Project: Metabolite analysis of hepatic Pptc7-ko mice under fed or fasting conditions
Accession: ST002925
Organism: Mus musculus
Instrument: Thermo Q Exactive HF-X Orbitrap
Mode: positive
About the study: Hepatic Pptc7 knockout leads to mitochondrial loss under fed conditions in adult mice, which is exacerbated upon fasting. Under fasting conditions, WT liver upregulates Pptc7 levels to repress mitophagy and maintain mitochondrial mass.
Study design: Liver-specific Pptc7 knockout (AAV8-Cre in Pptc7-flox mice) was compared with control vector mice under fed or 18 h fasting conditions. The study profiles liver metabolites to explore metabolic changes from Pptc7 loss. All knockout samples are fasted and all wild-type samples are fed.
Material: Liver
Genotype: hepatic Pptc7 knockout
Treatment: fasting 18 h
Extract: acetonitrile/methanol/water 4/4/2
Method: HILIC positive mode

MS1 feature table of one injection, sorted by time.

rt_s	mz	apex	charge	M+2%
613	88.0219	3.6e5	-	-
613	259.0918	1.0e6	-	-
614	204.3112	1.7e6	-	-
614	407.1098	4.8e5	-	-
614	105.0425	3.4e6	1	-
614	102.0915	1.7e6	-	-
614	222.0043	7.3e5	-	-
614	100.0871	6.7e5	-	-
614	130.1589	5.2e5	-	-
614	203.9371	5.0e5	-	-
615	134.1174	2.7e6	-	-
615	165.0507	2.1e6	-	-
615	140.0680	1.9e6	-	-
615	542.0674	1.7e6	1	-
615	780.5495	1.3e6	1	-
615	156.0418	8.4e5	-	-
615	248.4026	7.3e5	-	-
615	828.5490	5.8e5	-	-
615	804.5500	5.5e5	-	-
615	247.8924	4.5e5	-	-
616	74.0970	3.3e6	-	-
616	663.4524	3.1e6	-	-
616	852.1787	1.7e6	1	-
616	86.0604	1.7e6	1	-
616	104.9925	1.2e6	-	-
616	72.0813	9.5e5	-	-
616	144.9819	7.1e5	-	-
616	146.0186	6.9e5	-	-
616	206.0770	6.7e5	-	-
616	270.1305	4.9e5	-	-
616	139.0177	4.1e5	-	-
616	222.0545	2.6e6	-	-
616	225.2069	1.0e6	-	-
616	189.0755	6.4e5	-	-
616	129.1022	5.6e5	-	-
616	115.1231	4.4e5	-	-
616	107.0898	3.6e5	-	-
617	88.0761	2.1e6	1	-
617	100.0872	8.3e5	-	-
617	680.4788	4.9e5	1	-
617	146.9801	3.9e5	-	-
617	86.0605	2.9e6	1	-
617	114.0551	6.5e5	-	-
617	167.1541	4.9e5	-	-
618	372.0829	1.2e6	1	-
618	247.1285	8.9e5	-	-
618	178.1071	6.6e5	-	-
618	203.1390	4.2e5	-	-
618	665.4589	3.6e5	-	-
619	124.0869	1.4e6	-	-
619	197.0893	1.1e6	-	-
619	157.0606	7.8e5	-	-
619	111.0918	7.6e5	-	-
619	140.0016	6.8e5	-	-
619	245.1492	6.3e5	-	-
619	97.0764	4.9e5	-	-
619	360.2004	4.5e5	-	-
619	422.1831	3.9e5	-	-
619	704.0795	3.5e5	-	-
619	688.1129	2.9e6	1	6
619	185.9594	2.2e6	-	-
619	780.5497	1.6e6	-	-
619	70.0657	1.3e6	-	-
619	378.1500	1.0e6	1	-
619	161.0918	9.4e5	-	-
619	400.1319	7.3e5	-	-
619	371.1125	6.0e5	1	-
619	649.1046	5.7e5	1	-
619	382.1702	5.2e5	-	-
619	400.3414	5.1e5	-	-
619	710.0947	4.6e5	-	-
619	460.2684	4.4e5	1	-
619	374.2165	3.7e5	-	-
619	147.0762	3.5e5	-	-
620	102.0553	4.0e6	1	-
620	204.0981	3.8e6	1	-
620	838.1629	1.9e6	1	12
620	664.1153	1.2e6	1	-
620	359.2028	9.5e5	-	-
620	164.0292	3.9e5	-	-
620	340.1748	2.8e6	1	-
620	74.0606	2.8e6	-	-
620	86.0605	1.5e6	-	-
621	88.0761	2.5e6	-	-
621	257.1238	7.5e5	-	-
621	245.0739	4.8e5	-	-
622	145.0969	7.0e5	-	-
623	133.0606	3.5e6	1	-
623	386.2165	1.6e6	1	-
623	138.0579	1.0e6	-	-
623	766.5157	9.5e5	1	14
623	139.1227	6.3e5	-	-
623	230.2473	6.1e5	-	-
623	344.2788	5.4e5	-	-
623	120.0476	4.9e5	-	-
623	752.4989	4.8e5	1	-
623	473.2638	4.7e5	-	-
623	246.0789	4.0e5	-	-
623	518.2743	3.8e5	-	-
623	157.1696	3.6e5	-	-
623	685.4340	3.4e5	1	-
623	91.0587	1.8e6	1	-
623	131.0815	1.8e6	-	-
623	721.5059	1.4e6	1	-
623	367.1427	1.1e6	1	-
623	170.0921	8.6e5	-	-
623	101.0713	6.5e5	-	-
623	134.0186	5.9e5	-	-
624	190.1183	2.5e6	1	-
624	276.1258	1.2e6	1	-
624	162.1122	1.8e6	1	-
624	126.1026	9.0e5	-	-
625	274.2735	1.0e6	-	-
626	194.1172	3.7e6	1	-
626	290.0863	1.7e6	1	-
626	310.0559	1.4e6	-	-
626	316.9816	8.6e5	-	-
626	348.0892	8.3e5	-	-
626	463.9784	6.2e5	-	-
626	185.9594	2.8e6	-	-
626	326.1074	2.0e6	1	-
626	780.5495	1.4e6	1	-
626	211.0120	1.2e6	-	-
626	156.0417	1.0e6	-	-
626	782.5660	8.6e5	-	-
626	79.9902	7.9e5	-	-
626	804.5500	7.4e5	1	-
626	308.0976	7.1e5	-	-
626	332.9556	6.2e5	-	-
626	479.9523	5.1e5	-	-
626	193.0816	3.5e5	-	-
626	457.1109	3.4e5	-	-
627	134.1174	2.3e6	-	-
627	322.1060	1.8e6	1	-
627	419.1431	6.8e5	-	-
627	824.1455	4.2e5	-	-
627	148.0788	1.8e6	-	-
627	190.1294	6.0e5	-	-
627	441.1253	4.0e5	-	-
627	72.0559	3.6e5	-	-
627	131.3056	3.4e5	-	-
628	132.4490	1.9e6	-	-
628	177.0742	7.6e5	-	-
628	115.0504	5.5e5	-	-
628	344.0877	4.0e5	-	-
628	230.0444	3.7e5	-	-
629	292.1748	1.9e6	1	-
629	170.0322	1.7e6	-	-
629	285.1274	9.4e5	-	-
629	176.0405	7.5e5	-	-
629	398.2056	5.2e5	-	-
629	87.0794	4.3e5	-	-
629	297.1109	1.1e6	-	-
629	210.0537	1.1e6	-	-
629	195.0850	5.5e5	-	-
630	131.7055	1.8e6	-	-
630	267.1367	1.3e6	1	-
630	332.2060	3.6e6	1	-
630	664.4560	1.4e6	-	-
630	546.2801	4.4e5	1	-
630	131.9966	4.1e5	-	-
631	226.0681	3.3e6	1	-
631	176.1279	1.7e6	1	-
631	144.0654	1.4e6	-	-
631	794.5217	1.4e6	1	32
631	204.0863	1.2e6	-	-
631	227.1248	7.7e5	-	-
631	470.0466	7.2e5	-	-
631	265.0845	6.4e5	-	-
631	278.1415	6.3e5	-	-
631	380.1114	4.1e5	-	-
632	384.0886	2.7e6	1	-
632	143.0814	1.1e6	-	-
632	406.0706	6.4e5	-	-
632	250.0082	3.4e5	-	-
632	106.0865	3.6e6	-	-
632	417.0805	3.7e5	-	-
633	88.0761	3.4e6	1	-
633	130.0499	2.4e6	1	-
633	234.0344	1.9e6	1	-
633	708.5105	1.0e6	1	14
633	217.1180	9.2e5	-	-
633	148.0601	5.4e5	-	-
633	148.0965	4.4e5	-	-
633	172.0601	3.9e5	-	-
633	190.0706	4.4e6	1	-
633	105.0426	3.3e6	1	-
633	401.1159	1.2e6	-	-
633	228.0264	1.2e6	-	-
633	105.1106	1.2e6	-	-
633	328.1748	9.3e5	-	-
633	423.0979	7.6e5	1	-
633	685.4346	5.6e5	1	-
633	261.1439	5.1e5	-	-
633	231.1447	4.3e5	-	-
633	290.0294	4.1e5	-	-
633	332.9556	3.9e5	-	-
633	269.0439	3.8e5	-	-
634	191.1022	1.2e6	-	-
634	374.2165	7.3e5	-	-
634	251.0691	4.3e6	-	-
634	832.1136	1.3e6	-	-
634	100.0872	1.3e6	-	-
634	211.0120	9.9e5	-	-
634	199.1008	9.7e5	-	-
634	255.0969	8.9e5	-	-
634	283.0829	8.6e5	-	-
634	174.1123	6.1e5	-	-
634	441.1409	5.5e5	-	-
634	289.1184	5.4e5	-	-
634	316.9816	5.0e5	-	-
634	220.1052	4.7e5	-	-
634	215.0959	4.1e5	-	-
634	178.0407	3.4e5	-	-
635	481.1655	4.3e6	1	10
635	184.0900	2.2e6	1	-
635	228.0975	1.4e6	1	-
635	361.1646	1.3e6	1	-
635	479.1498	1.1e6	-	-
635	228.0799	1.1e6	-	-
635	138.0579	8.1e5	-	-
635	411.1625	7.7e5	-	-
635	259.0853	7.0e5	-	-
635	243.0906	6.5e5	-	-
635	497.1394	5.2e5	-	-
635	206.0848	5.0e5	-	-
635	208.0874	4.8e5	-	-
635	201.1166	4.2e5	-	-
636	272.1235	3.7e6	1	-
636	233.1127	2.9e6	1	-
636	92.0168	2.5e6	-	-
636	231.0929	2.1e6	-	-
636	154.1336	1.6e6	1	-
636	246.0904	1.6e6	-	-
636	541.2048	1.3e6	1	-
636	379.1210	1.2e6	-	-
636	229.1291	9.0e5	-	-
636	349.0992	7.5e5	-	-
636	381.1367	7.2e5	-	-
636	322.1852	6.2e5	-	-
636	227.1137	5.7e5	-	-
636	277.0961	5.5e5	-	-
636	95.0608	5.4e5	-	-
636	212.1027	5.3e5	-	-
636	398.0946	5.1e5	-	-
636	159.0762	4.6e5	-	-
636	114.0914	4.6e5	-	-
636	310.1148	4.4e5	-	-
636	326.1095	4.4e5	-	-
636	168.1128	4.3e5	-	-
636	473.1630	4.1e5	-	-
636	229.0877	3.3e6	2	-
636	303.1115	1.7e6	1	-
636	328.0900	1.5e6	-	-
636	301.0959	1.3e6	1	-
636	404.2271	1.2e6	1	-
636	245.0832	1.2e6	-	-
636	789.1669	1.0e6	1	-
636	305.1270	9.7e5	-	-
636	291.0980	8.1e5	-	-
636	519.2224	7.4e5	1	-
636	232.1173	6.0e5	-	-
636	334.0978	6.0e5	-	-
636	230.3225	5.2e5	-	-
636	192.1228	5.2e5	-	-
636	498.2043	4.9e5	-	-
636	347.1491	4.7e5	-	-
636	437.1008	4.1e5	-	-
636	171.0219	3.7e5	-	-
636	420.1062	3.4e5	-	-
637	582.0600	2.6e6	1	-
637	212.0948	1.4e6	-	-
637	111.0266	1.2e6	-	-
637	849.2047	9.3e5	1	18
637	185.0979	8.2e5	-	-
637	772.4719	5.2e5	1	-
637	345.1873	4.3e5	-	-
637	601.2429	3.5e5	-	-
637	92.0169	4.2e6	-	-
637	151.0534	3.7e6	-	-
637	111.0305	3.4e6	-	-
637	274.1102	2.3e6	1	-
637	111.0242	5.1e5	-	-
638	161.0918	2.9e6	1	-
638	136.0616	2.2e6	1	-
638	562.0944	2.1e6	1	-
638	215.1023	2.1e6	1	-
638	188.0041	1.2e6	-	-
638	348.0696	1.2e6	-	-
638	273.1077	7.3e5	-	-
638	100.0760	6.9e5	-	-
638	579.2616	4.6e5	-	-
638	919.1956	3.8e5	-	-
639	227.1023	2.5e6	1	-
639	116.0707	2.4e6	-	-
639	717.1074	2.2e6	1	-
639	309.1279	1.4e6	1	-
639	897.2147	1.1e6	1	-
639	368.1113	9.2e5	-	-
639	247.0932	5.3e5	-	-
639	130.0975	3.6e5	-	-
639	174.0871	3.6e5	-	-
639	630.0699	2.9e6	1	-
639	132.0656	1.5e6	-	-
639	168.0653	1.1e6	-	-
639	344.0904	8.4e5	-	-
639	349.1169	7.1e5	-	-
639	318.1653	5.8e5	-	-
639	98.0603	5.6e5	-	-
639	652.0516	4.2e5	-	-
640	144.0653	3.3e6	-	-
640	405.0087	2.3e6	-	-
640	96.0447	1.5e6	-	-
640	126.0549	1.1e6	-	-
640	119.0897	1.1e6	-	-
640	625.1143	1.0e6	1	-
640	358.1852	8.6e5	1	-
640	422.0350	8.3e5	-	-
640	393.1681	7.5e5	-	-
640	426.9907	5.5e5	-	-
640	266.1228	5.4e5	-	-
640	97.0287	4.9e5	-	-
640	315.1294	4.7e5	-	-
640	303.1368	4.6e5	-	-
640	460.2687	4.0e5	-	-
640	382.1702	3.4e5	-	-
640	362.2166	3.0e6	1	-
640	937.1524	1.1e6	1	-
640	76.0219	1.0e6	-	-
640	386.0676	9.2e5	-	-
640	535.1626	4.7e5	-	-
640	288.1915	3.8e5	-	-
640	470.1434	3.6e5	-	-
641	100.0218	2.6e6	-	-
641	754.1564	1.5e6	1	-
641	308.4409	9.5e5	-	-
641	190.1257	4.8e5	-	-
641	247.1653	4.4e5	-	-
641	712.0920	3.5e5	-	-
641	809.5209	7.9e5	1	23
641	340.0805	5.4e5	-	-
641	116.0165	4.4e5	-	-
641	112.0395	3.8e5	-	-
642	233.0586	3.7e6	1	-
642	245.0586	1.1e6	-	-
642	306.0746	1.1e6	-	-
642	637.1561	1.0e6	1	-
642	177.0324	7.5e5	-	-
642	290.0799	7.5e5	-	-
642	309.4176	6.6e5	-	-
642	306.7720	6.3e5	-	-
642	653.1204	6.2e5	-	-
642	225.0533	5.4e5	-	-
642	322.0694	4.4e5	-	-
643	162.0216	2.1e6	-	-
643	291.0639	1.3e6	1	-
643	76.0219	1.2e6	-	-
643	307.7360	9.2e5	-	-
643	147.5134	8.5e5	-	-
643	130.4136	4.7e5	-	-
643	129.6872	3.8e5	-	-
643	492.1062	3.6e5	-	-
643	102.0552	2.7e6	-	-
643	142.0320	8.0e5	-	-
644	125.0710	1.4e6	-	-
644	131.0470	1.1e6	-	-
644	346.0464	1.9e6	-	-
644	790.1035	1.1e6	1	-
644	80.0500	9.6e5	-	-
644	159.0650	4.2e5	-	-
644	334.1851	3.9e5	-	-
644	613.1578	3.7e5	-	-
644	219.1346	3.6e5	-	-
645	169.0581	3.8e6	-	-
645	203.1387	3.0e6	-	-
645	161.0918	1.1e6	-	-
645	659.1373	5.7e5	-	-
645	146.9625	4.7e5	-	-
645	230.1132	4.1e5	-	-
645	352.0540	6.7e5	-	-
645	185.0320	4.3e5	-	-
645	226.0494	3.4e5	-	-
646	275.1595	2.9e6	1	-
646	292.1748	1.4e6	1	-
646	721.5052	1.0e6	-	-
646	255.0640	7.9e5	-	-
646	173.0918	7.5e5	-	-
646	205.0815	5.7e5	-	-
646	191.0399	5.6e5	-	-
646	473.2637	4.1e5	-	-
646	107.0606	3.6e5	-	-
646	127.0866	3.4e5	-	-
647	330.2630	4.1e6	1	-
647	190.1182	2.4e6	1	-
647	88.0761	2.2e6	-	-
647	133.0736	1.1e6	-	-
647	241.0483	1.0e6	-	-
647	150.0945	5.8e5	-	-
647	708.5100	5.1e5	1	-
647	460.2685	3.9e5	-	-
